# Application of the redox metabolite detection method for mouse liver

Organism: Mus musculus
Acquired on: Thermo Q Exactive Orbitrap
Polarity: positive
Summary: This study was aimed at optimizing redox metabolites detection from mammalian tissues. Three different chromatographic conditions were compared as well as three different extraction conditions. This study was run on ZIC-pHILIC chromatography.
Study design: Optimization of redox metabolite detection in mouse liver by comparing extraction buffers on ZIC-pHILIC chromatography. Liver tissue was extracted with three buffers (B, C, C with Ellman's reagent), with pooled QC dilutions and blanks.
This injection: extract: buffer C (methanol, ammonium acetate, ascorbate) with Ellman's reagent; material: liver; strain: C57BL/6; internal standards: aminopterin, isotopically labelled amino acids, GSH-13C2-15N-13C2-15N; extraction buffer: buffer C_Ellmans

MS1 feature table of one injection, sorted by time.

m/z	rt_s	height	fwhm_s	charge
156.138	696	3.6e4	42	-
137.065	696	3.2e4	15	-
238.038	696	2.9e4	9	-
253.180	696	2.6e4	9	-
262.139	698	9.6e4	15	-
363.924	698	8.9e4	24	-
129.139	698	3.6e4	20	-
465.376	698	3.2e4	24	-
239.103	698	2.9e4	9	-
449.367	698	2.9e4	20	-
535.265	698	2.9e4	11	-
332.005	698	2.9e4	9	-
156.948	698	2.8e4	9	-
162.112	700	3.2e5	15	-
364.121	700	3.0e5	9	-
258.110	700	2.9e5	9	-
309.129	700	2.1e5	24	-
505.069	700	1.8e5	24	-
204.123	700	1.7e5	15	-
132.077	700	1.5e5	9	-
126.022	700	1.1e5	9	-
290.146	700	1.1e5	18	-
414.006	700	8.9e4	13	-
298.096	700	4.3e4	24	-
173.092	700	4.1e4	24	-
201.087	700	3.1e4	57	-
299.098	700	2.9e4	15	-
175.144	703	2.1e5	20	-
122.071	703	1.2e5	44	-
74.098	703	4.3e4	13	-
304.161	703	4.2e4	15	-
233.174	703	3.6e4	31	-
327.253	703	3.4e4	72	-
180.044	703	3.1e4	11	-
173.165	703	3.1e4	28	-
266.115	705	7.4e4	37	-
221.149	705	5.1e4	17	-
250.188	705	4.1e4	48	-
679.104	705	3.9e4	13	-
101.060	705	2.7e4	33	-
242.642	707	3.6e5	20	2
375.053	707	2.2e5	15	1
370.098	707	1.5e5	15	1
323.144	707	9.4e4	22	-
263.087	707	8.5e4	15	-
657.123	707	8.5e4	17	-
651.107	707	8.2e4	15	-
484.276	707	6.9e4	17	-
177.039	707	6.7e4	15	-
620.436	707	6.1e4	39	-
590.089	707	5.9e4	15	-
664.462	707	5.5e4	28	-
353.071	707	4.7e4	15	-
277.103	707	4.2e4	13	-
245.077	707	3.7e4	11	-
671.075	707	3.2e4	13	-
154.086	707	3.2e4	28	-
416.373	707	3.1e4	24	-
308.081	707	3.1e4	13	-
166.086	707	3.0e4	39	-
125.096	707	2.6e4	13	-
755.090	709	8.1e4	13	-
669.078	709	7.0e4	17	-
749.074	709	4.8e4	13	-
253.180	709	3.4e4	30	-
484.117	709	3.1e4	9	-
107.070	709	2.7e4	17	-
408.272	709	2.7e4	11	-
259.021	711	1.5e5	20	-
164.921	711	1.3e5	24	-
262.888	711	1.3e5	15	-
711.126	711	1.2e5	11	-
733.108	711	8.5e4	15	-
249.071	711	8.1e4	11	-
398.129	711	4.4e4	11	-
271.053	711	3.7e4	11	-
435.300	711	3.5e4	33	-
421.321	711	3.2e4	17	-
418.962	711	3.0e4	13	-
240.142	711	2.8e4	24	-
142.939	714	2.6e5	20	-
299.013	714	1.1e5	22	-
260.001	714	8.0e4	17	-
218.975	714	6.4e4	17	-
277.032	714	5.7e4	22	-
244.023	714	4.2e4	11	-
183.965	714	4.1e4	15	-
262.050	714	3.4e4	15	-
185.077	714	3.3e4	11	-
172.097	714	3.2e4	68	-
256.263	714	3.2e4	44	-
152.071	714	3.2e4	22	-
385.896	714	3.1e4	9	-
304.300	714	3.1e4	41	-
220.182	714	3.0e4	13	-
236.985	714	3.0e4	17	-
444.332	714	2.9e4	35	-
102.091	714	2.8e4	17	-
305.134	716	2.2e5	17	-
319.150	716	8.8e4	24	-
340.063	716	8.5e4	15	-
308.091	716	7.9e4	17	-
398.922	716	4.8e4	15	-
556.137	716	4.1e4	9	-
195.088	716	2.9e4	37	-
152.057	716	2.9e4	26	-
284.870	716	2.8e4	13	-
444.031	718	2.1e5	39	1
139.018	718	1.2e5	41	-
466.013	718	7.2e4	26	-
363.914	718	4.3e4	20	-
163.079	718	4.0e4	37	-
262.897	718	3.4e4	22	-
149.060	718	3.3e4	33	-
535.265	718	3.0e4	28	-
120.066	718	2.8e4	37	-
169.122	718	2.8e4	44	-
414.006	720	3.9e4	15	-
139.112	720	3.8e4	44	-
261.121	720	2.8e4	11	-
251.047	720	2.7e4	24	-
215.016	722	5.0e4	17	-
380.241	722	4.7e4	142	-
206.055	722	3.4e4	24	-
321.997	722	3.3e4	26	-
101.060	722	2.8e4	11	-
252.123	722	2.6e4	20	-
173.103	724	4.7e4	20	-
360.974	724	3.7e4	26	-
142.086	724	3.4e4	15	-
233.174	724	3.1e4	111	-
240.096	724	2.9e4	15	-
362.211	724	2.8e4	13	-
220.182	724	2.6e4	35	-
322.034	727	1.2e5	28	1
321.005	727	7.8e4	28	-
362.985	727	5.1e4	24	-
341.003	727	5.1e4	17	-
384.967	727	4.1e4	26	-
186.185	727	2.9e4	26	-
402.000	727	2.7e4	24	-
102.091	727	2.6e4	13	-
483.973	729	1.5e5	26	-
477.969	729	1.0e5	22	-
322.992	729	8.0e4	26	-
458.922	729	7.4e4	26	-
442.959	729	7.4e4	24	-
188.176	729	7.1e4	68	-
309.165	729	6.8e4	33	-
663.922	729	6.6e4	26	-
376.951	729	6.5e4	30	-
454.953	729	3.4e4	17	-
316.188	729	2.9e4	9	-
284.991	731	3.1e5	28	1
499.950	731	3.0e5	28	1
296.985	731	2.0e5	30	-
259.939	731	1.8e5	26	-
345.050	731	1.7e5	26	1
278.974	731	1.5e5	28	-
679.899	731	1.4e5	28	1
476.935	731	1.1e5	28	-
304.023	731	9.9e4	28	-
220.925	731	9.2e4	52	-
398.934	731	9.1e4	35	-
361.027	731	8.7e4	30	-
301.152	731	7.3e4	20	-
338.011	731	5.8e4	30	-
425.287	731	5.6e4	20	-
685.916	731	5.5e4	28	-
673.882	731	3.6e4	22	-
382.956	731	3.4e4	33	-
265.180	731	3.1e4	28	-
159.138	731	2.8e4	9	-
606.084	733	1.9e5	17	1
628.066	733	1.0e5	17	-
486.063	733	9.7e4	15	-
640.045	733	8.9e4	13	-
484.975	733	4.8e4	30	-
662.027	733	3.8e4	9	-
206.152	733	3.7e4	15	-
900.874	733	3.0e4	15	-
464.081	735	2.7e5	17	1
188.115	735	5.8e4	13	-
650.048	735	4.3e4	15	-
485.970	735	4.1e4	22	-
421.321	735	3.0e4	63	-
185.117	735	2.7e4	17	-
375.917	735	2.7e4	24	-
375.223	737	1.3e5	13	-
147.113	737	5.5e4	24	-
463.147	737	4.2e4	210	-
353.003	737	3.5e4	20	-
681.895	737	3.4e4	24	-
146.081	737	3.3e4	70	-
417.978	737	3.3e4	28	-
101.060	737	2.6e4	50	-
464.941	740	3.2e5	30	1
234.077	740	2.2e5	35	-
363.924	740	1.2e5	35	-
480.915	740	4.2e4	26	-
